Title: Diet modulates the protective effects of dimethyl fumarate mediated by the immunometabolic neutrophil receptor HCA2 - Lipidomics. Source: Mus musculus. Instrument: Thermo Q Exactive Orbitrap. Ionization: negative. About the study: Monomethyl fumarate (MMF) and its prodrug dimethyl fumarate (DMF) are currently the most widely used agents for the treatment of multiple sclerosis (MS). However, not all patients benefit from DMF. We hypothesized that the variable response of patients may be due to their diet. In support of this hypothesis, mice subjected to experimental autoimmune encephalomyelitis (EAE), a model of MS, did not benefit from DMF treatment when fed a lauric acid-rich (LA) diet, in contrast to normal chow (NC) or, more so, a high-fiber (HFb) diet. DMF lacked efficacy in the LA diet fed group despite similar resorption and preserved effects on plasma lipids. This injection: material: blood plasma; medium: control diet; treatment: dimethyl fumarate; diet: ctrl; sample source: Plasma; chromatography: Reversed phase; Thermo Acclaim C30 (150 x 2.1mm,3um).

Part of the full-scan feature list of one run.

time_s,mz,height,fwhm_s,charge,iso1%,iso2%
10,483.7978,2.1e5,6,-,-,-
10,469.7820,1.7e5,6,-,-,-
10,497.8137,9.5e4,6,-,-,-
10,413.7921,7.7e4,5,-,-,-
10,352.8540,6.2e4,6,-,-,-
10,366.8697,5.3e4,6,-,-,-
10,481.8027,4.1e4,6,-,-,-
18,469.7822,8.7e4,6,-,-,-
18,483.7981,8.6e4,6,-,-,-
18,498.7858,4.3e4,24,-,-,-
28,483.7980,5.9e4,7,-,-,-
28,469.7822,5.7e4,10,-,-,-
47,514.8941,5.0e4,6,-,-,-
47,497.1681,4.9e4,6,-,-,-
50,465.7868,7.6e4,8,-,-,-
50,479.8026,7.3e4,8,-,-,-
72,1795.0062,6.1e5,5,-,-,-
73,510.8805,7.6e5,9,-,-,-
73,500.8527,7.5e5,5,-,-,-
73,576.7821,5.7e5,8,-,-,-
73,1563.8468,4.7e5,12,1,78,83
73,1519.8222,4.4e5,12,1,84,76
73,1476.7982,4.3e5,10,-,-,-
73,1607.8751,4.2e5,9,-,-,-
73,516.8251,4.0e5,12,-,-,-
73,1651.8984,3.7e5,12,1,70,61
73,526.8547,3.2e5,9,-,-,-
73,594.8426,3.2e5,8,-,-,-
73,520.9095,3.1e5,9,-,-,-
73,1665.8276,2.3e5,12,-,-,-
73,411.1224,1.7e5,10,-,-,-
73,1256.6679,1.7e5,15,-,-,-
75,558.8108,7.2e5,8,-,-,-
75,550.7792,6.5e5,8,-,-,-
75,560.8074,6.1e5,8,-,-,-
75,492.8204,5.8e5,8,-,-,-
75,490.8238,5.7e5,8,-,-,-
75,508.7941,5.7e5,8,-,-,-
75,472.7627,5.5e5,8,-,-,-
75,540.7499,5.5e5,8,-,-,-
75,1431.7683,5.2e5,10,1,66,64
75,480.7944,4.9e5,8,-,-,-
75,502.8495,4.6e5,8,-,-,-
75,584.8140,4.6e5,8,-,-,-
75,1387.7431,4.5e5,13,1,80,55
75,506.7974,4.0e5,8,-,-,-
75,1345.7177,3.4e5,13,-,-,-
77,518.6056,6.7e5,9,-,-,-
77,458.6505,5.3e5,9,-,-,-
77,560.5905,5.2e5,9,-,-,-
77,268.8004,5.2e5,9,-,-,-
77,444.6734,4.9e5,9,-,-,-
77,1299.6926,3.6e5,13,-,-,-
77,374.0522,1.8e5,10,-,-,-
80,349.0018,5.6e5,18,-,-,-
82,1255.6644,3.8e5,13,-,-,-
82,1477.7978,3.4e5,13,-,-,-
82,269.0453,2.6e5,11,-,-,-
82,1344.7194,2.5e5,13,-,-,-
82,363.0174,1.9e5,13,-,-,-
82,256.1090,1.9e5,15,-,-,-
85,351.0118,7.8e5,12,-,-,-
85,496.2738,6.2e5,15,1,46,-
85,344.9974,6.1e5,62,-,-,-
85,253.0503,4.2e5,15,-,-,-
85,281.1390,3.4e5,11,-,-,-
85,316.0415,3.3e5,15,-,-,-
85,352.9965,3.0e5,10,-,-,-
85,335.0470,2.8e5,10,-,-,-
85,393.2546,2.8e5,11,-,-,-
85,344.0037,2.1e5,23,-,-,-
85,394.1058,1.8e5,16,-,-,-
85,357.0289,1.7e5,23,-,-,-
88,313.0650,5.2e5,15,-,-,-
88,361.2017,4.0e5,10,-,-,-
88,300.0047,3.9e5,44,-,-,-
88,273.1706,2.4e5,10,-,-,-
91,439.2466,5.3e5,12,-,-,-
91,347.0026,3.7e5,18,-,-,-
91,341.9993,3.3e5,52,-,-,-
91,366.9854,2.0e5,12,-,-,-
91,270.0912,1.6e5,20,-,-,-
93,283.1548,4.4e5,21,-,-,-
93,315.1269,3.6e5,7,-,-,-
93,403.2701,9.7e4,8,-,-,-
95,427.1692,3.8e5,10,-,-,-
95,331.1912,3.8e5,8,-,-,-
95,556.3251,2.2e5,10,-,-,-
95,453.2856,2.2e5,8,-,-,-
95,485.2903,1.1e5,10,-,-,-
97,497.1671,4.7e5,13,-,-,-
97,405.2641,3.3e5,13,1,18,-
97,365.0230,2.3e5,10,-,-,-
97,309.0402,2.1e5,10,-,-,-
97,419.0784,1.9e5,10,-,-,-
97,580.3255,9.8e4,10,-,-,-
97,367.0202,9.3e4,8,-,-,-
97,703.0384,8.1e4,14,-,-,-
97,487.3057,7.2e4,6,-,-,-
97,725.0181,5.7e4,12,-,-,-
